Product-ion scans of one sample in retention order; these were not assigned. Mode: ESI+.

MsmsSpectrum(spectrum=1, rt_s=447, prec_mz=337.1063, msms=[(337.1056, 100), (335.2449, 9), (335.2169, 21), (335.1756, 8), (325.0519, 6), (251.1070, 9), (237.1898, 9), (204.0343, 18), (192.1017, 7), (81.0613, 15)])

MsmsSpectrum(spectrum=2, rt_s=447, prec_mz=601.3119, msms=[(601.3107, 100), (599.4224, 20), (523.4167, 23), (427.3465, 20), (316.0988, 21), (209.0024, 19), (179.0664, 37), (165.1534, 17), (121.0995, 18), (96.0905, 17)])

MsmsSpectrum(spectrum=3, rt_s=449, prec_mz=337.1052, msms=[(337.1043, 100), (335.2493, 19), (335.1909, 25), (335.1654, 26), (306.2739, 19), (287.1690, 19), (270.0193, 13), (223.0954, 17), (170.9910, 13), (158.1081, 19)])

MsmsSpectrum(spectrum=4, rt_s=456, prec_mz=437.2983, msms=[(437.2968, 100), (434.7897, 12), (361.3380, 11), (310.0277, 14), (273.6995, 12), (271.0078, 13), (243.1802, 15), (173.1529, 17), (115.1124, 35), (101.0989, 11)])

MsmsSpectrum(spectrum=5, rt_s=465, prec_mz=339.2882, msms=[(339.2852, 100), (337.1577, 8), (337.1064, 20), (331.0569, 8), (321.3102, 10), (307.2563, 8), (226.0310, 7), (194.1882, 8), (184.0992, 7), (93.0710, 14)])

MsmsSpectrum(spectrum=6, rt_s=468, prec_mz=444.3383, msms=[(407.3032, 9), (291.2177, 15), (251.1850, 11), (233.1753, 24), (176.1355, 9), (175.1320, 50), (173.1537, 34), (117.0912, 100), (115.1121, 49), (115.0762, 9)])

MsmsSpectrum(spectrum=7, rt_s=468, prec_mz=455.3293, msms=[(291.2164, 15), (234.1779, 12), (233.1736, 46), (175.1328, 68), (174.1560, 11), (173.1531, 100), (117.0916, 84), (115.1116, 88), (101.0956, 15), (81.0319, 20)])

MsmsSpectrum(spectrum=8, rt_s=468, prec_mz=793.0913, msms=[(349.2558, 16), (291.2166, 22), (234.1779, 18), (233.1750, 40), (231.1960, 22), (175.1320, 50), (173.1532, 100), (117.0917, 68), (115.1119, 61), (115.0760, 23)])

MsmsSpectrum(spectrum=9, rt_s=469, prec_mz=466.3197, msms=[(466.3190, 100), (455.8270, 3), (447.2871, 2), (387.2688, 3), (232.2017, 2), (231.1880, 4), (185.1385, 3), (173.1541, 12), (117.0906, 3), (115.1126, 12)])

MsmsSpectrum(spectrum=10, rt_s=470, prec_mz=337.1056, msms=[(337.1010, 100), (335.2141, 19), (335.1886, 10), (276.8138, 12), (271.2393, 17), (224.0347, 14), (97.1019, 23)])

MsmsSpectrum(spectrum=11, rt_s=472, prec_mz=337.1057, msms=[(337.1021, 100), (335.1855, 19), (326.4060, 5), (315.0508, 16), (259.8660, 20), (183.1059, 24)])

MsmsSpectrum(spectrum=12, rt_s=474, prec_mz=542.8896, msms=[(291.2144, 26), (233.1764, 38), (185.1332, 22), (176.1352, 26), (175.1316, 65), (173.1522, 47), (157.1238, 22), (117.0918, 100), (115.1118, 36), (115.0769, 27)])

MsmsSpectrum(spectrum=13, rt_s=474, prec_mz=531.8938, msms=[(529.4016, 36), (349.2652, 24), (233.1740, 78), (175.1327, 88), (173.1537, 40), (157.1378, 25), (157.1198, 28), (117.0900, 100), (115.1114, 29), (115.0774, 57)])

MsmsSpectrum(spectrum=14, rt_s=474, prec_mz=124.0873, msms=[(124.1250, 12), (124.0853, 100), (123.0903, 18)])

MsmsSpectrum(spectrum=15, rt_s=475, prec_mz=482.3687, msms=[(291.2179, 15), (233.1758, 42), (231.1949, 34), (175.1345, 43), (173.1530, 100), (117.0909, 74), (116.1144, 13), (115.1121, 90), (115.0758, 13), (81.0313, 32)])

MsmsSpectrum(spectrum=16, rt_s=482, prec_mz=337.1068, msms=[(321.1674, 47), (299.8108, 100), (256.1780, 67), (210.9847, 93), (123.0775, 67), (101.0587, 47)])

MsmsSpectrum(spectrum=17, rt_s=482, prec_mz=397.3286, msms=[(397.3260, 100), (392.2169, 17), (378.3718, 28), (310.7886, 19), (303.7963, 17), (293.1688, 17), (184.9134, 15), (168.1378, 19), (161.0256, 22), (157.0850, 14)])

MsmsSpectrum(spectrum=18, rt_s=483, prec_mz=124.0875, msms=[(124.0857, 100), (83.0581, 11)])

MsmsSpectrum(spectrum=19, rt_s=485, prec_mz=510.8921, msms=[(291.2200, 22), (233.1736, 29), (231.1964, 57), (191.1661, 25), (175.1321, 98), (174.1585, 27), (173.1543, 100), (117.0909, 74), (115.1120, 70), (81.0299, 20)])

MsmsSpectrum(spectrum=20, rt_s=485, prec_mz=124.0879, msms=[(124.0866, 100), (123.0863, 15), (123.0466, 10), (122.9649, 14)])

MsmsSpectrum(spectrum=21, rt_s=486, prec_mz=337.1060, msms=[(337.1060, 100), (335.2087, 12), (332.1131, 14), (327.0480, 3), (318.2200, 8), (317.2402, 11), (275.1943, 13), (219.2125, 8), (217.0830, 7), (155.1297, 11)])

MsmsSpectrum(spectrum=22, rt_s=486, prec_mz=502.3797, msms=[(349.2604, 16), (291.2192, 16), (233.1780, 39), (231.1969, 15), (175.1331, 88), (173.1542, 41), (118.0962, 20), (117.0920, 100), (115.1127, 65), (115.0746, 17)])

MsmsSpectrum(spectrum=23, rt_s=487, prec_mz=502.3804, msms=[(292.2202, 8), (291.2165, 13), (233.1759, 39), (175.1334, 59), (173.1539, 32), (117.0920, 100), (116.1156, 8), (115.1120, 56), (115.0762, 10), (101.0964, 10)])

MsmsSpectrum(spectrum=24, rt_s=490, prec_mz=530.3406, msms=[(530.3392, 100), (365.1476, 61), (309.0983, 31), (249.0591, 49), (234.1815, 28), (233.1705, 27), (189.0091, 32), (175.1316, 52), (173.1533, 59), (117.0931, 39)])

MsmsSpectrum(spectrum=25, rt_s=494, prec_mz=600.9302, msms=[(599.4059, 68), (598.8944, 53), (565.4801, 27), (561.3298, 26), (430.2947, 28), (293.1986, 30), (233.1716, 28), (175.1323, 33), (157.1219, 100), (99.0806, 55)])

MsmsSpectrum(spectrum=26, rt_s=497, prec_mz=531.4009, msms=[(291.2153, 11), (233.1750, 35), (176.1371, 9), (175.1336, 46), (173.1525, 63), (117.0915, 100), (116.1122, 7), (115.1124, 61), (115.0755, 15), (101.0960, 12)])

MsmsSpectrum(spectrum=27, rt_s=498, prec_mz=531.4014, msms=[(291.2162, 9), (233.1750, 34), (176.1359, 6), (175.1327, 45), (173.1538, 46), (117.0913, 100), (116.1148, 8), (115.1122, 59), (115.0756, 8), (101.0969, 6)])

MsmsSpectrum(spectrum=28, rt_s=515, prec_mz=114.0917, msms=[(114.0901, 100), (93.3692, 5)])

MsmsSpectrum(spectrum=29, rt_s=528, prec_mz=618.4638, msms=[(349.2592, 8), (291.2188, 20), (233.1763, 43), (231.1960, 14), (176.1379, 8), (175.1340, 76), (173.1546, 58), (117.0921, 100), (115.1128, 66), (101.0964, 8)])

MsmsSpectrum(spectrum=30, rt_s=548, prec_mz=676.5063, msms=[(349.2617, 11), (291.2202, 26), (233.1746, 53), (231.1957, 23), (175.1334, 74), (174.1576, 20), (173.1539, 85), (117.0913, 100), (115.1127, 77), (101.0959, 14)])

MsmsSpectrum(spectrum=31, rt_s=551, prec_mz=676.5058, msms=[(349.2587, 12), (291.2174, 23), (233.1768, 50), (231.1960, 20), (175.1341, 61), (174.1570, 12), (173.1553, 100), (117.0915, 89), (115.1121, 74), (115.0760, 16)])

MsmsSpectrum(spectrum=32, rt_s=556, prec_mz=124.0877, msms=[(124.0879, 100), (105.9538, 6)])

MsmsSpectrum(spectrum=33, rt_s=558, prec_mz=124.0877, msms=[(124.0851, 100), (112.6531, 3)])

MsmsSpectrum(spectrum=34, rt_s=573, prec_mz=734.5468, msms=[(407.2993, 23), (291.2175, 23), (233.1736, 37), (231.1950, 52), (175.1327, 69), (173.1545, 100), (117.0918, 81), (115.1127, 78), (115.0767, 24), (101.0959, 18)])

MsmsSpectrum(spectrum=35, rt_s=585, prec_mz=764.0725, msms=[(291.2173, 29), (233.1760, 42), (231.1954, 15), (175.1337, 66), (174.1574, 21), (173.1535, 100), (117.0911, 86), (115.1118, 71), (115.0756, 28), (101.0968, 18)])

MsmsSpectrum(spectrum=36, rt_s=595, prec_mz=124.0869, msms=[(124.1138, 29), (124.0878, 100), (123.9630, 27), (123.9209, 24), (123.8876, 31), (123.0896, 32)])

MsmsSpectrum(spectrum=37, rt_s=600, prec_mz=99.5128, msms=[(97.0100, 80), (88.0215, 69), (86.9412, 49), (84.9473, 73), (79.0160, 100), (76.9269, 67)])

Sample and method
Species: Homo sapiens
Instrument: maXis
Preparation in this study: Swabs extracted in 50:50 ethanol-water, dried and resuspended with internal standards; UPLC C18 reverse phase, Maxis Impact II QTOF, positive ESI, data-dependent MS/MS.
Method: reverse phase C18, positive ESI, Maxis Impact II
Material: skin swab, armpit
Time: Week 11
Clinical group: healthy
Dataset: Lululemon clothes study
Keywords: clothes, beauty
